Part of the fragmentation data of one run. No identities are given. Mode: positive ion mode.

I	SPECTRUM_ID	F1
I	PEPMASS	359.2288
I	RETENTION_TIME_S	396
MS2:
69.0715   52;
70.0651   32;
72.0820   67;
84.0437   44;
86.0981   668;
96.0472   49;
118.0886   93;
129.1025   154;
157.1013   43;
157.1354   1000;
171.1065   53;
175.1090   238;
185.1279   276;
228.1361   44;
242.1518   172;
288.1933   38;
298.1742   125;
341.2230   58;
359.2340   111

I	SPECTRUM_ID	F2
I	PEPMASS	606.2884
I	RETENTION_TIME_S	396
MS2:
70.0672   95;
105.0664   53;
171.1484   130;
176.0836   68;
181.0603   143;
181.0945   99;
182.0808   69;
199.0675   124;
208.1075   53;
209.0852   53;
209.0975   106;
216.0971   317;
221.0918   55;
249.1004   231;
263.1362   392;
279.1306   386;
327.1327   126;
335.1090   54;
344.1559   901;
373.1859   248;
374.1589   57;
378.1390   377;
391.1935   58;
408.1797   119;
463.2548   103;
491.2197   407;
588.1414   71;
606.2952   1000

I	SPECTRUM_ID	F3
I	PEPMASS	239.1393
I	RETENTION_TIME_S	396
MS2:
80.0490   106;
84.9629   73;
113.0313   84;
134.0988   69;
135.0783   230;
140.0463   47;
175.1181   497;
176.1117   52;
183.0931   107;
197.1341   500;
221.1309   1000;
239.1391   245

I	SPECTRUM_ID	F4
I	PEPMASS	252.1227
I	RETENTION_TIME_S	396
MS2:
55.0199   79;
56.9645   40;
72.9356   136;
77.0371   93;
91.0521   355;
96.0427   261;
137.0546   187;
138.0572   1000;
162.0291   203;
164.1070   68;
210.9716   580

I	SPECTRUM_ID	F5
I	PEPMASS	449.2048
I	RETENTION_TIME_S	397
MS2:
70.0681   74;
72.0842   125;
86.0982   219;
96.0448   58;
114.0546   31;
121.0821   97;
136.0750   34;
144.1010   71;
153.0991   146;
249.1618   1000;
300.9610   102;
331.0715   54;
334.1575   162;
367.0692   169;
405.2012   119;
413.1801   240

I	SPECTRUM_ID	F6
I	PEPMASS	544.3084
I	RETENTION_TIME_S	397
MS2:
72.0836   18;
84.0457   39;
87.0544   80;
129.1050   122;
157.1302   27;
170.0463   84;
185.1306   262;
242.1484   283;
281.1110   72;
299.1422   74;
344.1622   159;
371.1906   41;
398.1725   214;
411.2103   43;
526.2886   98;
544.3082   1000

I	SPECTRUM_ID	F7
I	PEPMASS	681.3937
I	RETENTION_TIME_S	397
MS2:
169.1301   117;
197.1341   36;
198.1191   54;
226.1038   39;
226.1149   97;
245.1264   20;
257.1194   21;
258.1161   62;
372.1665   50;
372.1847   307;
485.2579   85;
617.3047   64;
681.3877   1000

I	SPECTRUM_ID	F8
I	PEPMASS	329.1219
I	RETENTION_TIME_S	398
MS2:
55.0624   34;
72.0825   117;
73.0849   52;
84.0446   53;
89.0379   165;
98.9854   118;
105.0341   35;
106.0429   31;
117.0365   181;
131.0518   52;
145.0274   571;
149.0551   135;
177.0536   1000;
184.1133   140;
195.0933   48;
211.0947   44;
287.1282   39;
311.1563   40

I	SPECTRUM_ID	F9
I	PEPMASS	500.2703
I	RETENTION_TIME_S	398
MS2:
70.0675   220;
72.0804   224;
187.0752   270;
195.0798   37;
197.1253   111;
215.1337   519;
215.1421   1000;
257.1320   84;
258.1378   169;
339.1989   121;
369.1395   202

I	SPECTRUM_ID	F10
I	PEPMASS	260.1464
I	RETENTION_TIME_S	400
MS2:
56.9650   14;
70.9599   15;
98.0628   27;
131.0566   83;
144.0672   43;
156.0659   214;
157.0698   198;
158.0773   102;
159.0884   318;
160.0955   285;
169.0751   106;
171.0877   35;
172.0832   59;
172.0994   65;
188.1316   12;
198.1043   64;
199.0928   51;
200.1136   64;
200.1196   26;
200.1356   64;
214.1361   26;
215.0888   40;
216.0850   113;
245.1045   14;
260.1467   1000

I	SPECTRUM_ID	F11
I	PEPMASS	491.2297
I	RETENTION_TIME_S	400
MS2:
158.0968   34;
169.0504   14;
180.1037   10;
188.0716   15;
199.1157   15;
231.1026   50;
240.1005   11;
247.0987   69;
266.1210   12;
344.1664   20;
345.1536   74;
362.1744   42;
363.1602   42;
363.1837   56;
399.0463   15;
446.2055   188;
474.1920   111;
491.2246   1000

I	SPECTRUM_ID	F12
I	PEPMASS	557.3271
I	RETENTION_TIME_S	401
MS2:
70.0610   64;
70.0682   149;
86.0938   141;
141.1034   75;
143.1167   61;
158.0896   223;
160.1136   128;
169.1342   412;
175.0990   67;
187.1405   590;
197.1262   356;
215.1293   149;
215.1464   167;
226.9709   38;
231.1163   540;
272.1650   1000;
286.1772   129;
325.1692   137;
343.1918   399;
539.2299   471;
539.3077   59;
557.3281   536

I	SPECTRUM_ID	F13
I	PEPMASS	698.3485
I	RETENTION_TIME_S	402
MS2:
70.0674   38;
130.0517   38;
147.0762   130;
158.0960   36;
227.0997   52;
231.1137   58;
244.1287   1000;
468.2442   306

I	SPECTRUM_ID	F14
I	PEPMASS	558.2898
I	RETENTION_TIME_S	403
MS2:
130.0650   47;
143.0739   39;
146.0595   35;
154.0651   43;
158.0970   498;
168.0810   113;
188.0727   171;
214.0872   336;
231.1142   1000

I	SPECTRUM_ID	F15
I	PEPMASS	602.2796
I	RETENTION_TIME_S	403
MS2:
143.0699   50;
146.0589   32;
154.0620   60;
158.0950   414;
168.0824   85;
188.0718   158;
214.0858   386;
231.1131   1000;
602.2748   71

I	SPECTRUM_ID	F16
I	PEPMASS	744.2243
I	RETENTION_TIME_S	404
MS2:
144.0724   121;
158.0955   340;
159.0919   134;
183.0904   152;
186.1249   107;
214.0798   156;
230.1047   495;
231.1123   698;
273.1530   148;
313.0575   99;
345.1542   125;
356.0623   127;
357.0340   241;
357.0508   206;
373.1514   130;
376.1845   337;
417.2209   183;
417.2537   252;
422.1227   184;
470.1413   258;
496.2447   100;
513.2027   178;
513.2211   127;
514.1215   1000;
514.2074   502;
514.2800   349;
714.3342   120;
726.2368   121

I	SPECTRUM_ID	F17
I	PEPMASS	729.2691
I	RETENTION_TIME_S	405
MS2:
158.0955   193;
188.0824   42;
214.0878   34;
223.0516   69;
231.1025   198;
268.2006   38;
269.0570   260;
269.0722   39;
311.1408   41;
342.0695   476;
426.1291   111;
481.2344   50;
499.1618   1000;
499.2038   105;
499.2388   114;
499.2776   34;
597.0289   37;
683.1796   40;
729.2755   331

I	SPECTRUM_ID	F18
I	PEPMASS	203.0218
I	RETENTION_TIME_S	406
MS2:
56.9660   79;
56.9720   79;
77.0434   61;
89.0388   33;
98.9776   104;
102.0449   35;
110.9696   294;
115.0525   262;
128.0466   237;
129.0706   317;
130.0674   80;
142.0678   208;
143.0743   1000;
156.0893   218;
158.0956   680;
158.1050   88

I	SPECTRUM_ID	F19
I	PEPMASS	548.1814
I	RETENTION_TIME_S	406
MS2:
86.0932   142;
154.0560   101;
157.0839   77;
158.0957   409;
159.1044   399;
167.0691   79;
168.0775   79;
169.0834   80;
183.0869   110;
185.1046   111;
188.0707   140;
201.1240   477;
205.1193   204;
214.0815   298;
231.1104   741;
242.0629   95;
285.0238   103;
286.0446   1000;
300.1625   106;
300.1852   106;
318.1879   327;
318.2053   582;
355.0112   115;
355.0334   134;
355.0500   250;
398.1252   81;
416.0788   125;
548.1767   143

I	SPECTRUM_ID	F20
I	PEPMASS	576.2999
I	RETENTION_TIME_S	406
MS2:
86.0953   32;
102.0570   47;
127.0886   78;
142.0889   55;
143.0637   42;
152.0734   43;
158.0978   246;
168.0799   45;
169.0918   75;
170.0851   45;
183.1081   63;
187.1082   1000;
188.0660   71;
214.0913   51;
215.0880   68;
215.1021   506;
231.1122   604;
231.1735   70;
328.1716   63;
328.1907   42;
346.1671   65;
346.1967   536

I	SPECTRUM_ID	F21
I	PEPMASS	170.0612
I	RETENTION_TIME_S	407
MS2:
55.9363   239;
63.0260   127;
66.0422   120;
66.9854   81;
69.0341   41;
71.9548   42;
77.0364   65;
89.0367   221;
90.0430   152;
110.9746   130;
115.0529   1000;
116.0575   815;
127.0566   83;
128.0480   84;
128.9468   126;
129.0472   112;
140.0571   58;
141.0499   292;
142.0560   117;
143.0708   265;
152.0575   243;
153.0139   91;
153.0589   122;
154.0587   137;
155.0714   123;
155.0813   92;
168.0615   255;
168.0901   191

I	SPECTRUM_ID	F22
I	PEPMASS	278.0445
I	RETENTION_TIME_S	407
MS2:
55.9388   405;
56.9453   33;
72.9388   463;
87.9619   41;
90.9491   41;
115.9568   1000;
119.9526   47;
120.0794   47;
126.9481   391;
127.9881   98;
129.0031   148;
132.9601   150;
133.9669   201;
135.0340   252;
136.0766   51;
142.9828   233;
144.9586   313;
145.9630   497;
150.0905   159;
157.9986   82;
159.0132   355;
163.9784   610;
176.0124   57

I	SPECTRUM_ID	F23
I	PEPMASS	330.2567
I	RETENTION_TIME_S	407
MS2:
55.0580   106;
69.0720   86;
70.0697   56;
71.0714   57;
72.0829   551;
86.0974   1000;
114.9938   43;
133.0098   54;
157.1753   42;
169.9000   35;
175.0504   35;
185.1626   929;
198.0486   94;
213.1610   305;
231.1688   253;
261.1291   32;
271.1122   55;
289.1111   45

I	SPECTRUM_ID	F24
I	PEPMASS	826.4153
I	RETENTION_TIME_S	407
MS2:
158.0967   92;
229.1510   1000;
231.1180   333;
232.1100   129;
240.1000   169;
244.1201   173;
244.1369   57;
339.2092   312;
366.1179   244;
366.1441   320;
368.1408   35;
409.1240   37;
465.2138   196;
481.6831   120;
578.2832   44;
595.0475   89;
596.0818   478;
596.2083   222;
596.2397   271;
596.2748   591;
596.3132   875;
808.1554   155;
826.4077   296;
826.4273   105

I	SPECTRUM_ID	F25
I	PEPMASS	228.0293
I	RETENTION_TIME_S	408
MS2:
69.0747   50;
70.0670   50;
72.9410   1000;
100.0116   120;
113.9596   545;
113.9659   96;
115.0517   193;
128.0482   68;
168.0712   156

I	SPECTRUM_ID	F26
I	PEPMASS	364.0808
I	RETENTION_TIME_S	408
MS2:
55.9381   157;
71.9321   104;
89.9428   170;
112.9699   117;
119.9498   109;
120.0840   111;
124.9676   147;
142.9794   219;
143.0732   120;
156.0744   129;
158.0011   380;
158.0953   270;
159.1037   99;
176.0132   453;
176.0998   113;
186.0008   153;
211.0043   436;
213.0338   100;
221.1234   118;
226.0644   1000;
231.1182   286;
232.1129   216;
254.0544   409;
262.0795   786;
267.1777   144;
272.0704   119;
290.0795   785;
318.1320   138

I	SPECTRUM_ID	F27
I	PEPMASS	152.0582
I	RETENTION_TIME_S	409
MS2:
53.0413   43;
56.9681   1000;
64.9691   286;
66.9861   629;
69.0736   49;
71.9540   301;
92.9029   228;
110.9738   996

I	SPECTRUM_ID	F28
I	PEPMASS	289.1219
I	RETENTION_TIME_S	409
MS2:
56.9672   67;
87.0038   111;
91.0556   43;
101.0182   45;
110.9725   47;
114.9968   1000;
130.0481   34;
130.0686   135;
133.0041   299;
133.0133   170;
144.0799   107;
156.0663   37;
157.0406   233;
157.0772   251;
158.0897   93;
163.0827   76;
167.0638   163;
175.0548   255;
175.0647   39;
253.0982   154;
261.1368   240;
271.1309   49

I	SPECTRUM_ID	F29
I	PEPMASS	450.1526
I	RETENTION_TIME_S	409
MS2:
72.9386   156;
73.9522   75;
105.9296   90;
126.9494   177;
142.9776   229;
150.0975   64;
156.9589   350;
157.9993   427;
171.9794   375;
176.0093   577;
183.0092   236;
191.0668   96;
194.0208   73;
204.0074   187;
211.0041   253;
213.0211   811;
214.0896   77;
226.0665   795;
244.0869   82;
254.0587   222;
259.0296   56;
262.0833   1000;
272.0676   345;
272.0961   58;
274.0948   58;
290.0788   889;
318.0787   62;
318.1001   93

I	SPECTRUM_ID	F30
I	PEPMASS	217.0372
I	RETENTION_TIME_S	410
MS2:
55.0561   51;
55.9609   85;
56.9670   376;
66.9929   74;
71.9534   212;
72.9381   58;
84.9599   1000;
110.0698   95;
110.9703   48;
125.0280   190;
143.0392   122;
143.0468   81;
143.0747   109;
153.0186   824;
155.0665   57;
173.0751   119

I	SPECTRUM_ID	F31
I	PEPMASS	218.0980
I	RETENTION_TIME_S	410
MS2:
55.0556   92;
56.9681   648;
62.9830   56;
65.0402   57;
66.9880   266;
69.0718   284;
70.0657   66;
71.9534   418;
73.0639   151;
77.0149   93;
81.0035   127;
82.9780   113;
84.0838   81;
84.9590   195;
98.0999   70;
110.9774   952;
116.9935   447;
124.9902   335;
125.0297   188;
126.0883   59;
135.0013   267;
143.0355   148;
144.1022   191;
153.0225   1000;
154.0209   88;
171.0356   196;
182.1055   95;
200.1254   474

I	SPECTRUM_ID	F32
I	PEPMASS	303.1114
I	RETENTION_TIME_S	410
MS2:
56.9665   530;
71.9537   61;
72.9597   185;
125.0259   363;
143.0369   324;
144.0834   130;
153.0199   1000;
162.0230   92;
166.9296   93;
171.0321   684;
210.9625   157;
229.1000   55;
239.0957   223;
257.0981   116;
257.1143   492

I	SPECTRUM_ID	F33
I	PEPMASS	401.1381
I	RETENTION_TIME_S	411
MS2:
56.9661   45;
70.0652   124;
72.0833   327;
120.0872   97;
124.9731   132;
136.9270   450;
141.1047   176;
143.0746   177;
153.0311   329;
154.9833   55;
158.0950   1000;
171.0296   77;
173.0890   39;
177.0429   79;
189.1230   81;
198.0199   42;
215.1373   130;
221.0461   132;
223.0405   354;
223.0524   133;
245.1012   93;
267.0772   97;
268.1645   485;
269.0019   194;
269.0523   679;
287.0565   150;
355.0722   56;
383.1748   116

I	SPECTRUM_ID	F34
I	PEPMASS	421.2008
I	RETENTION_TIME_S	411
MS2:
70.0704   85;
84.0503   40;
114.9978   497;
133.0074   560;
139.0369   69;
150.0261   54;
157.0439   219;
175.0562   663;
216.1409   64;
231.1047   44;
242.9649   204;
243.1145   227;
253.0972   139;
260.0983   94;
261.1264   412;
270.9636   96;
271.1126   204;
278.1589   49;
289.1217   1000;
361.1009   55;
421.1971   239

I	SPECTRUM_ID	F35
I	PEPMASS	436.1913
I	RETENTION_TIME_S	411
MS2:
70.0707   232;
116.0756   224;
143.0424   744;
149.0280   422;
153.0215   855;
171.0268   271;
217.0423   306;
230.1039   419;
230.1199   105;
257.1049   666;
257.1162   111;
258.1174   1000;
275.1203   344;
303.1029   361;
304.1035   422;
304.1195   724;
304.1401   241;
363.1339   264

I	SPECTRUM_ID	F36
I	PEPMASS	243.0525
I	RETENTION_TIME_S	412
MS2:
56.9670   235;
66.9878   576;
71.9548   181;
84.0484   241;
110.9755   1000;
136.0858   77;
139.9821   78;
152.9046   122;
153.0255   244;
160.1098   291;
170.0869   257;
187.1215   180

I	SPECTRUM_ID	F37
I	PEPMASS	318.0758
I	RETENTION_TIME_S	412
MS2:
55.9379   513;
56.9453   121;
69.0751   109;
71.9292   209;
72.9396   370;
87.9253   102;
89.9401   392;
105.9373   112;
110.9552   138;
112.9696   185;
119.9510   302;
124.9682   179;
127.9905   285;
142.9798   692;
156.9957   173;
158.0022   791;
167.0132   131;
171.9833   105;
176.0117   644;
186.0054   139;
204.0036   145;
209.1246   147;
209.1315   105;
211.0073   685;
226.0665   1000;
254.0639   139;
255.1413   232;
262.0845   365

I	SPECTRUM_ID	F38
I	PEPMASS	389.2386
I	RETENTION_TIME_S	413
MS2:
72.0820   600;
86.0981   511;
96.0510   49;
128.1144   114;
132.1008   174;
159.0823   64;
173.1281   398;
201.1162   429;
213.1223   74;
231.1551   77;
240.1256   626;
240.1409   235;
251.9566   481;
266.9907   82;
267.9968   661;
345.1540   94;
356.0677   1000;
356.0809   191;
356.0953   95;
372.0994   97

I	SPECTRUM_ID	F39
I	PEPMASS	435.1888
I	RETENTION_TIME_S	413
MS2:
56.9666   134;
70.0671   64;
116.0688   68;
120.0822   222;
125.0293   106;
143.0370   473;
153.0217   489;
154.0550   47;
171.0305   521;
191.1097   35;
211.0974   83;
217.0383   112;
219.1075   56;
229.1101   182;
257.1076   1000;
275.1146   262;
285.0932   43;
285.1117   64;
301.1447   44;
303.1095   911;
321.1143   159

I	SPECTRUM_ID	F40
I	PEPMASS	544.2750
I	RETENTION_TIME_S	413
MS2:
84.0412   44;
130.0687   200;
132.1072   110;
143.0661   38;
156.0856   100;
158.0945   591;
168.0789   196;
188.0779   153;
214.0886   501;
231.1093   1000;
231.1270   145;
364.1469   91;
498.1869   320;
508.2095   144;
544.2773   298

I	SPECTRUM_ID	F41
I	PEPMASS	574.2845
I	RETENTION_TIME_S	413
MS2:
130.0656   43;
143.0753   58;
144.0782   50;
146.0574   88;
154.0637   60;
158.0968   439;
167.0790   36;
168.0812   143;
188.0721   250;
213.1145   40;
213.1645   40;
214.0877   332;
227.0860   47;
231.1146   1000;
235.1492   53;
352.1131   39

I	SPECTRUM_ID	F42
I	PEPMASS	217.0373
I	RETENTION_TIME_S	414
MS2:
55.0567   235;
56.9659   622;
66.9849   58;
69.0754   117;
71.9538   565;
72.9418   90;
72.9611   90;
81.0014   254;
84.9600   795;
97.9637   105;
110.9652   111;
110.9716   56;
111.1154   37;
125.0225   118;
143.0317   42;
145.0761   42;
153.0233   1000;
155.0789   175;
161.0598   179

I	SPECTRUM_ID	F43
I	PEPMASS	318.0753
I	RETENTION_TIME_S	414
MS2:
55.9357   388;
56.9431   122;
71.9324   244;
72.9387   352;
74.9560   125;
86.0992   100;
89.9414   407;
98.1021   107;
100.9396   136;
110.9563   180;
112.9714   153;
119.9477   177;
124.9684   319;
127.9919   315;
128.9721   102;
139.9884   170;
142.9762   577;
144.0978   205;
146.9367   153;
158.0043   1000;
167.9925   93;
176.0124   940;
204.0048   283;
209.1294   286;
211.0041   795;
226.0628   782;
255.1276   244;
262.0846   117

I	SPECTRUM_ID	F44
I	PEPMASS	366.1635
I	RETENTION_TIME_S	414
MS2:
86.0992   90;
125.0769   181;
144.0987   116;
146.0697   156;
165.0169   166;
191.0689   89;
193.0011   90;
193.0210   382;
195.1120   226;
204.0448   138;
211.0261   282;
235.0692   198;
253.0740   1000;
320.2043   231;
322.1172   319;
325.0891   466;
348.1483   241

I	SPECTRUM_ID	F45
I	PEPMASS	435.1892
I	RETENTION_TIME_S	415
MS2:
56.9641   41;
56.9696   93;
56.9748   103;
70.0679   195;
114.0510   117;
120.0810   285;
125.0283   123;
143.0383   557;
153.0265   577;
171.0330   466;
189.0468   170;
191.1176   152;
199.1009   77;
217.0323   384;
217.1131   121;
219.1056   122;
229.1073   457;
231.0478   250;
257.1020   701;
285.0981   93;
303.1184   1000;
320.1449   392;
321.1165   197;
417.2049   168

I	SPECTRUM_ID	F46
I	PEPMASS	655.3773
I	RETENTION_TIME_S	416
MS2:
70.0666   75;
86.0973   104;
130.0513   64;
143.1174   111;
147.0753   140;
171.1115   110;
180.1112   56;
208.1129   49;
227.0889   59;
239.1763   104;
242.1419   83;
242.1576   66;
244.1281   1000;
284.1843   47;
301.2182   73;
354.1695   106;
367.2437   97;
412.2607   91;
638.3171   43;
655.3689   900

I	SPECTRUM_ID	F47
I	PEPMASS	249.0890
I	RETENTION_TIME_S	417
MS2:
57.0765   39;
77.0403   137;
87.0034   316;
91.0580   199;
93.0718   151;
105.0128   535;
105.0180   107;
116.9725   169;
117.0073   226;
117.0164   56;
135.0236   1000;
138.9738   246;
141.0453   496;
149.0585   64;
183.0570   141;
185.0357   213

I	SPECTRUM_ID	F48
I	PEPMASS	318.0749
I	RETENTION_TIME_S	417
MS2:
55.9370   470;
56.9424   152;
56.9646   114;
69.0694   209;
72.9375   429;
74.9540   392;
86.1001   326;
87.9568   283;
89.9410   262;
98.0901   373;
127.9930   114;
129.0049   171;
139.9922   119;
142.9736   301;
142.9813   301;
144.1020   181;
158.0042   632;
158.0161   189;
176.0112   1000;
209.1319   363;
211.0015   219;
214.0980   221;
226.0634   936;
226.0727   151;
244.1080   157;
255.1332   482;
262.0857   81;
300.1165   784

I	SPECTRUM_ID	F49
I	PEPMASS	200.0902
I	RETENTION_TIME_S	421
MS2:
51.0289   111;
55.9397   233;
56.9689   39;
72.9374   265;
72.9460   89;
84.0782   95;
154.0762   193;
155.0669   1000;
182.0754   769

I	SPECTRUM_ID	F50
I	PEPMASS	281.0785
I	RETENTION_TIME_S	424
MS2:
56.9677   42;
121.9879   867;
148.9102   68;
149.0179   274;
150.0291   412;
151.0260   448;
153.0633   69;
170.0500   219;
203.0509   160;
207.0284   323;
248.9906   88;
253.0829   490;
263.0695   1000;
265.0169   182;
281.0815   282

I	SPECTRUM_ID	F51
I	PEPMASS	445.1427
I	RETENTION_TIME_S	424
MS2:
73.0471   140;
147.0629   239;
147.0750   119;
168.0645   43;
207.0270   283;
295.0787   56;
323.1097   413;
341.0239   1000

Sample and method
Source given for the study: vinegar
Mass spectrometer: Agilent 5977B,  TripleTOF5600
Material: commercial vinegar
Data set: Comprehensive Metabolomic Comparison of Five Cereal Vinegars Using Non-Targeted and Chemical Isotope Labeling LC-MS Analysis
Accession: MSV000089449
